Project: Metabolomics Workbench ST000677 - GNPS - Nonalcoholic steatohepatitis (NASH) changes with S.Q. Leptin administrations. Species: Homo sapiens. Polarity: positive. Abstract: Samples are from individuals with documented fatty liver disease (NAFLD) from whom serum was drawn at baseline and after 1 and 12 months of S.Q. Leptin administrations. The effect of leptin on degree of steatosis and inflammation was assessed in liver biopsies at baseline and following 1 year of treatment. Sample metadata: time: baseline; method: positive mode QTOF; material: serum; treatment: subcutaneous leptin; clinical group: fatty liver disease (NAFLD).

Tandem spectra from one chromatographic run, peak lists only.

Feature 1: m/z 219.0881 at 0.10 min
54.990;0.038
56.968;0.011
93.070;0.012
98.976;1.000
99.007;0.010
99.983;0.015
116.988;0.014
118.089;0.016
121.107;0.017
133.100;0.012
136.923;0.015
141.002;0.014
158.020;0.014
158.996;0.208
159.032;0.346
160.038;0.020
161.134;0.013
177.003;0.012
201.061;0.013
202.153;0.010
203.143;0.095
219.087;0.103

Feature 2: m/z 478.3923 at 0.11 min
59.059;0.036
88.112;0.822
95.083;0.020
223.064;0.022
281.042;0.017
281.060;0.025
313.944;0.027
331.095;0.027
371.114;0.019
372.889;0.039
415.982;0.020
418.048;0.020
418.894;0.041
443.248;0.011
443.270;0.042
461.268;0.011
461.289;0.032
478.391;1.000

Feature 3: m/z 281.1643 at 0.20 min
121.026;0.028
122.030;0.027
123.032;0.024
149.021;0.503
150.024;0.708
151.025;1.000
205.081;0.033
206.085;0.083
207.088;0.186
281.161;0.269

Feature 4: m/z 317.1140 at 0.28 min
59.060;0.016
88.113;0.023
98.973;0.070
102.130;0.013
128.950;0.028
128.957;0.014
194.959;0.013
196.938;0.025
196.973;0.014
197.013;0.012
210.986;0.014
214.954;0.039
215.949;0.012
234.914;0.017
240.127;0.019
241.089;0.017
256.847;0.023
256.871;0.019
256.960;0.724
257.001;0.014
257.029;0.012
257.961;0.013
258.247;0.025
274.969;0.038
282.139;0.015
282.169;0.037
282.250;0.053
298.889;0.033
298.947;0.044
299.170;0.031
299.240;0.019
300.119;0.013
300.167;0.027
300.234;0.014
300.253;0.013
317.111;1.000

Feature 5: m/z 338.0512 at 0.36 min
59.064;0.020
71.038;0.145
73.036;0.019
88.064;0.157
90.061;0.042
105.093;0.020
107.086;0.020
124.041;0.017
126.037;0.019
141.064;0.038
177.042;1.000
179.039;0.915
194.066;0.033
194.074;0.014
196.067;0.058
230.047;0.066
232.043;0.119
278.132;0.014
283.048;0.077
285.049;0.204
303.130;0.014
303.150;0.011
321.154;0.011
321.205;0.011
336.061;0.017

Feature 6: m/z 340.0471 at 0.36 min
71.039;0.070
73.035;0.056
87.084;0.012
88.063;0.072
89.058;0.018
90.061;0.057
93.071;0.012
105.103;0.029
107.089;0.025
126.038;0.029
143.063;0.026
149.021;0.012
157.124;0.054
177.044;0.414
179.041;1.000
181.038;0.314
194.074;0.013
196.055;0.013
196.068;0.026
224.029;0.019
232.039;0.064
234.043;0.082
279.114;0.016
285.047;0.057
286.999;0.016
287.046;0.181
289.044;0.040
290.010;0.035
305.258;0.042
312.131;0.045
322.125;0.071
323.101;0.212
323.126;0.050
323.182;0.051
323.207;0.031
340.052;0.109

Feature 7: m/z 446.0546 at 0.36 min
57.039;0.064
87.042;0.079
88.063;0.080
90.067;0.054
103.043;0.086
103.077;0.115
112.901;0.091
119.071;0.031
133.085;0.246
177.045;0.486
177.111;0.113
179.037;0.583
181.037;0.153
198.093;0.280
198.860;0.080
232.051;0.195
234.035;0.043
247.070;0.178
270.802;0.187
285.044;0.469
287.045;0.529
330.752;0.103
338.048;0.627
340.034;0.105
340.048;0.538
343.065;0.210
361.180;0.054
392.712;0.225
405.306;0.229
428.145;0.117
429.262;1.000
429.283;0.265
437.266;0.356

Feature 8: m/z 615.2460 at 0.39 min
112.895;0.208
114.893;0.165
136.939;0.158
138.938;0.053
202.967;0.056
204.967;0.118
218.942;0.117
268.835;0.055
269.000;0.111
270.827;0.167
276.902;0.154
278.898;0.134
284.973;0.221
286.973;0.284
292.876;0.376
294.874;0.357
299.133;0.053
300.944;0.146
315.133;0.095
316.917;0.087
368.858;0.062
418.858;0.085
434.838;0.204
448.977;0.084
450.807;0.217
450.975;0.312
456.881;0.050
458.876;0.080
516.840;0.393
524.204;0.075
532.817;0.191
532.984;0.334
542.214;0.057
566.307;0.059
597.241;0.248
615.249;1.000

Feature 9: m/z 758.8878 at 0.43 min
136.939;0.089
202.971;0.011
218.942;0.156
234.916;0.094
284.971;0.025
292.876;0.014
300.946;0.280
308.847;0.009
316.920;0.435
332.893;0.063
334.883;0.007
382.950;0.063
398.923;0.174
414.896;0.081
464.786;0.013
464.953;0.093
479.402;0.008
480.762;0.008
480.925;0.449
488.841;0.007
496.900;0.231
512.880;0.021
562.762;0.017
562.927;0.256
578.903;0.588
594.876;0.175
660.903;0.280
676.881;0.038
698.148;0.007
699.121;0.028
741.079;0.006
742.902;0.007
756.451;0.007
756.519;0.012
758.884;1.000

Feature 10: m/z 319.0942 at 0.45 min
94.930;0.041
122.924;0.013
136.940;0.294
138.938;0.460
160.899;0.016
176.876;0.011
176.931;0.010
218.943;0.122
220.902;0.024
220.941;0.245
221.033;0.008
234.913;0.030
236.916;0.125
237.032;0.005
237.100;0.005
274.910;0.074
275.031;0.005
319.097;1.000

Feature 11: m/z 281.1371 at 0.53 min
57.038;0.025
65.041;0.011
69.036;0.094
83.052;0.032
85.032;0.032
87.044;0.012
91.038;0.012
91.053;0.047
93.033;0.013
98.975;0.011
105.071;0.024
107.086;0.210
119.047;0.021
119.086;0.030
122.027;0.012
122.036;0.026
123.033;0.056
129.056;0.044
133.064;0.100
135.080;0.536
147.067;0.111
149.023;0.445
150.026;0.658
151.029;0.830
193.095;0.023
203.176;0.012
205.092;0.036
206.086;0.052
207.091;0.138
221.151;0.016
231.134;0.017
263.127;0.020
263.198;0.040
264.134;0.022
264.153;0.013
281.141;1.000

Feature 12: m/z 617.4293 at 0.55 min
59.054;0.014
89.059;0.020
133.086;0.039
145.124;0.019
147.104;0.021
177.122;0.015
191.128;0.024
203.142;0.024
205.141;0.016
221.146;0.013
235.161;0.013
249.165;0.012
266.163;0.018
293.706;0.039
299.140;0.018
416.267;0.021
425.118;0.021
425.148;0.030
437.176;0.012
437.197;0.047
453.166;0.688
480.208;0.016
535.180;0.014
557.144;0.014
557.174;0.014
557.233;0.017
581.268;0.054
599.230;0.014
599.395;0.014
600.252;0.032
602.448;0.011
608.925;0.074
617.432;1.000

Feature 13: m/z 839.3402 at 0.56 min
425.136;0.384
453.167;1.000
839.340;0.137

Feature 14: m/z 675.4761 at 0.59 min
89.059;0.008
101.091;0.007
103.077;0.009
119.089;0.007
131.104;0.006
133.086;0.023
145.124;0.021
147.100;0.016
177.109;0.008
189.155;0.016
249.177;0.009
261.111;0.013
279.195;0.014
282.155;0.006
337.230;0.009
425.126;0.008
425.149;0.012
432.239;0.010
437.193;0.522
438.201;0.012
453.167;0.075
455.175;0.016
499.243;0.006
514.360;0.006
520.177;0.006
593.354;0.007
615.323;0.007
648.456;0.010
658.126;0.007
658.187;0.007
658.417;0.010
666.946;0.014
666.977;0.035
673.318;0.020
673.450;0.007
675.473;1.000

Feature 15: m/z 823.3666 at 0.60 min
409.160;0.254
437.193;1.000
453.169;0.032
823.361;0.432

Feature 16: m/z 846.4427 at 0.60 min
119.086;0.128
135.081;0.046
281.138;0.111
295.118;0.035
397.203;0.036
413.895;0.017
415.211;1.000
432.237;0.573
846.440;0.219

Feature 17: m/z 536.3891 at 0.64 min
89.060;0.015
133.085;0.012
145.123;0.018
147.103;0.010
159.139;0.022
161.116;0.010
177.113;0.018
189.148;0.015
203.164;0.019
205.139;0.010
281.048;0.016
349.248;0.012
437.189;0.012
438.199;0.040
453.162;0.047
453.182;0.020
454.168;1.000
476.148;0.011
503.116;0.012
518.316;0.013
519.182;0.020
527.879;0.075
528.376;0.014
536.390;0.343

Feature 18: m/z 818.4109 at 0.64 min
119.085;0.092
135.079;0.018
267.125;0.013
281.139;0.043
295.115;0.012
387.180;0.247
404.206;0.169
415.211;1.000
432.238;0.642
818.410;0.395

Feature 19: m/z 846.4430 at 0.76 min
119.086;0.096
135.081;0.029
281.139;0.074
295.117;0.019
397.198;0.023
415.211;1.000
432.238;0.347
846.440;0.169

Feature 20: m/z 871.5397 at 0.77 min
453.166;0.018
454.172;0.036
455.167;0.137
456.169;0.162
457.171;0.102
871.538;1.000

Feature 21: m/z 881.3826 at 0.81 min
437.197;0.011
453.169;0.166
467.183;1.000
881.386;0.296

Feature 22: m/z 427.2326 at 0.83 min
59.063;0.228
101.093;0.012
103.077;0.007
159.134;0.009
160.145;0.015
174.155;0.011
193.095;0.005
217.175;0.005
217.183;0.010
218.186;0.007
224.173;0.009
284.168;0.015
344.996;0.007
363.333;0.011
391.317;0.035
391.339;0.041
409.327;0.019
410.321;0.126
418.827;0.008
427.235;1.000

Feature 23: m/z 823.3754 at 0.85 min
407.182;0.050
408.185;0.093
409.171;0.411
409.243;0.013
409.305;0.011
437.193;1.000
438.194;0.108
439.200;0.055
453.168;0.105
454.170;0.062
455.170;0.112
823.378;0.861

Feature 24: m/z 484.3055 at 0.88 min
59.051;0.024
88.075;0.012
88.113;0.369
100.114;0.012
115.111;0.018
119.085;0.011
135.110;0.008
159.137;0.052
161.133;0.008
173.153;0.038
189.168;0.011
199.143;0.008
217.181;0.034
217.200;0.009
231.193;0.007
273.266;0.009
275.225;0.013
277.202;0.011
283.183;0.008
305.259;0.008
317.235;0.010
319.235;0.010
349.282;0.010
389.337;0.013
395.328;0.030
403.360;0.109
403.395;0.009
405.332;0.015
413.345;0.100
421.360;0.017
431.350;0.189
449.322;0.007
449.361;0.179
466.360;0.010
467.364;0.353
484.305;1.000

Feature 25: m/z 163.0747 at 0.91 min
50.017;0.019
51.025;0.056
53.043;0.017
77.041;0.565
91.054;0.018
103.094;0.019
105.033;1.000
107.074;0.012
115.058;0.016
123.076;0.017
132.080;0.017
135.045;0.040
163.076;0.968

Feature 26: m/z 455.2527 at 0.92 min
59.063;0.333
119.085;0.014
438.231;0.018
455.253;1.000

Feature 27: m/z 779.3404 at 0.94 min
365.135;0.669
381.112;0.028
437.193;1.000
717.188;0.011
762.561;0.013
779.342;0.404

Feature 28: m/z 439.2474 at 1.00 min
111.047;0.082
113.056;0.054
117.069;0.041
119.085;1.000
129.060;0.016
133.066;0.199
133.097;0.021
135.077;0.024
151.151;0.017
181.098;0.025
187.152;0.044
189.165;0.025
217.057;0.020
223.172;0.033
245.122;0.014
249.160;0.015
251.149;0.015
256.874;0.015
261.115;0.448
263.126;0.067
305.171;0.129
305.189;0.016
305.246;0.032
319.166;0.058
337.217;0.025
368.301;0.018
368.313;0.066
375.331;0.027
385.310;0.090
386.321;0.027
394.946;0.027
403.326;0.224
421.327;0.114
421.350;0.047
439.253;0.706

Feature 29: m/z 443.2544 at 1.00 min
59.063;0.250
101.106;0.008
101.115;0.010
119.086;0.037
120.089;0.008
129.070;0.010
133.067;0.010
147.119;0.016
165.087;0.008
264.133;0.026
281.139;0.007
287.239;0.005
311.279;0.006
323.229;0.006
339.005;0.012
379.357;0.008
383.206;0.006
389.333;0.075
390.335;0.017
398.183;0.010
398.208;0.032
407.325;0.024
407.351;0.021
425.315;0.027
425.356;0.048
426.362;0.009
443.256;1.000

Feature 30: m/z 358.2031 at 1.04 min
59.063;0.078
60.069;0.021
88.118;0.024
91.054;0.053
98.977;0.024
119.086;0.021
149.024;0.075
152.059;0.042
167.089;0.043
173.134;0.051
193.123;0.021
205.085;0.090
214.952;0.031
221.117;0.022
228.056;0.018
229.042;0.073
239.122;0.019
253.151;0.029
256.964;0.387
256.988;0.029
265.068;0.027
274.974;0.060
281.238;0.043
285.117;0.035
297.976;0.036
309.206;0.070
309.261;0.055
313.139;0.103
313.151;0.036
323.182;0.065
323.254;0.120
341.093;1.000
341.180;0.022
341.232;0.131
341.312;0.033
358.202;0.689

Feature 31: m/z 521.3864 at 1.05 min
57.073;0.013
59.051;0.039
89.059;0.029
101.095;0.011
103.076;0.029
115.113;0.035
133.085;0.036
145.122;0.032
147.104;0.024
159.139;0.048
161.122;0.017
173.156;0.025
175.126;0.012
177.114;0.021
185.079;0.012
191.125;0.030
203.162;0.028
205.144;0.016
217.184;0.026
247.194;0.014
314.738;0.011
347.296;0.040
351.241;0.014
363.277;0.014
448.183;0.016
485.349;0.011
503.229;0.022
503.429;0.022
504.234;0.285
512.871;0.272
521.383;1.000

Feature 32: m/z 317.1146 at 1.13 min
67.061;0.007
71.087;0.012
81.071;0.014
84.091;0.011
98.974;0.007
109.102;0.011
110.105;0.009
119.088;0.010
123.120;0.007
124.120;0.007
141.128;0.009
148.116;0.007
149.135;0.009
154.929;0.007
155.108;0.009
155.148;0.012
163.147;0.008
196.943;0.010
232.178;0.007
236.239;0.009
246.230;0.051
254.254;0.010
256.966;0.074
263.236;0.028
264.235;0.050
281.244;0.063
282.252;0.270
299.159;0.019
299.227;0.008
299.252;0.009
299.268;0.027
300.149;0.020
300.188;0.008
300.229;0.016
300.262;0.164
317.115;1.000

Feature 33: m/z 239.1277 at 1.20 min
59.049;0.032
71.049;0.017
77.039;0.072
79.057;0.036
81.072;0.018
95.091;0.040
105.036;0.340
119.090;0.112
121.100;0.113
123.082;0.046
127.049;0.023
132.076;0.094
133.099;0.024
147.121;0.050
163.074;1.000
180.976;0.110
197.089;0.086
197.129;0.086
221.186;0.061
221.199;0.061
239.127;0.172

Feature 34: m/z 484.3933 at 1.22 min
88.113;0.107
89.060;0.034
123.111;0.019
133.083;0.041
161.133;0.025
177.109;0.024
184.070;0.065
185.080;0.019
186.076;0.033
215.190;0.020
261.207;0.028
261.253;0.031
265.210;0.034
273.260;0.032
279.230;0.049
289.212;0.034
305.240;0.032
309.236;0.027
315.226;0.025
327.202;0.020
337.238;0.028
371.316;0.026
387.362;0.019
389.338;0.054
395.331;0.069
403.358;0.313
407.356;0.019
413.340;0.232
421.364;0.152
431.349;0.578
449.306;0.024
449.365;0.471
466.373;0.021
467.369;1.000
475.853;0.066
484.388;0.767

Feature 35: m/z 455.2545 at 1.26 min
59.062;0.477
89.064;0.015
103.075;0.021
104.105;0.011
115.113;0.014
119.085;0.116
125.096;0.010
133.064;0.033
133.097;0.019
137.131;0.010
147.097;0.005
147.119;0.008
153.088;0.005
159.140;0.029
161.117;0.018
162.136;0.011
177.129;0.015
223.178;0.007
263.242;0.007
279.123;0.022
281.243;0.007
319.262;0.028
384.332;0.026
391.350;0.034
395.353;0.018
397.198;0.013
401.345;0.083
414.265;0.009
419.346;0.125
437.377;0.014
438.365;0.035
446.836;0.114
455.251;1.000

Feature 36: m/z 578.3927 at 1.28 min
104.106;0.017
184.073;0.150
502.326;0.062
520.340;1.000
578.392;0.165

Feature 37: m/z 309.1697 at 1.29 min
59.065;0.035
69.035;0.031
99.047;0.070
101.061;0.025
104.105;0.025
105.068;0.059
112.993;0.040
119.088;0.081
123.116;0.037
125.007;0.037
129.073;0.038
131.090;0.055
133.065;1.000
141.090;0.111
144.096;0.040
151.093;0.041
157.097;0.031
159.078;0.062
159.118;0.252
175.111;0.033
175.150;0.033
184.064;0.090
187.114;0.073
193.132;0.046
201.093;0.117
203.100;0.024
221.121;0.049
231.103;0.949
240.097;0.083
249.111;0.342
249.186;0.026
277.205;0.028
281.203;0.152
291.203;0.042
291.223;0.063
292.252;0.657

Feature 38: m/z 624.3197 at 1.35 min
104.106;0.035
146.985;0.027
203.010;0.012
337.278;0.019
461.204;0.260
483.252;0.323
503.187;0.171
507.254;0.062
540.600;0.014
542.321;0.940
558.282;0.017
564.217;0.011
564.249;0.073
564.307;0.109
566.322;0.034
571.436;0.019
589.463;0.018
607.475;0.024
622.334;0.020
624.323;1.000

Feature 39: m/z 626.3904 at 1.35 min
104.109;0.022
184.073;0.075
461.205;0.011
483.256;0.010
542.307;0.012
544.312;0.013
544.329;0.023
550.336;0.044
558.298;0.024
564.314;0.010
566.343;0.012
568.341;1.000
591.454;0.010
609.475;0.030
626.391;0.176

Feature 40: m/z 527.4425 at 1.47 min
59.063;0.167
85.101;0.006
93.071;0.007
97.072;0.014
104.108;0.044
105.109;0.009
113.100;0.009
124.999;0.012
161.024;0.008
219.170;0.029
219.181;0.008
240.093;0.014
301.129;0.012
301.145;0.009
312.249;0.023
313.259;0.016
314.276;0.009
338.271;0.006
355.278;0.013
385.280;0.010
386.269;0.084
386.296;0.029
426.143;0.022
455.177;0.011
455.191;0.030
467.129;0.053
468.274;0.205
469.354;0.011
491.423;0.008
497.779;0.019
502.332;0.024
509.280;0.090
509.317;0.008
510.406;0.032
525.641;0.032
527.443;1.000
